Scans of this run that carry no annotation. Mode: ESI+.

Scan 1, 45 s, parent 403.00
403.000 (100), 385.000 (2)

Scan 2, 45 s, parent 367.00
367.000 (100)

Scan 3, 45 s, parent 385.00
385.000 (100)

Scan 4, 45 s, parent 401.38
401.380 (100), 383.330 (4)

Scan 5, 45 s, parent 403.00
403.000 (100), 385.000 (6), 367.000 (1)

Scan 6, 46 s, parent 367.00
367.000 (100)

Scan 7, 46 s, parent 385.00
385.000 (100)

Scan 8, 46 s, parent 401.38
401.380 (100), 383.330 (5)

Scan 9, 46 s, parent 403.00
403.000 (100), 385.000 (4)

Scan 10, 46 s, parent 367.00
367.000 (100)

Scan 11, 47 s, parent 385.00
385.000 (100)

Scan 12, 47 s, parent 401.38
401.380 (100), 383.330 (5)

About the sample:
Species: Mus musculus
Instrument: Thermo TSQ Quantiva
Treatment: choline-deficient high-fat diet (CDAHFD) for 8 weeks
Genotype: wild type (TCF7L2 LoxP/LoxP control)
Material: Liver
Method: C4 analysis, targeted LC-MS
Study: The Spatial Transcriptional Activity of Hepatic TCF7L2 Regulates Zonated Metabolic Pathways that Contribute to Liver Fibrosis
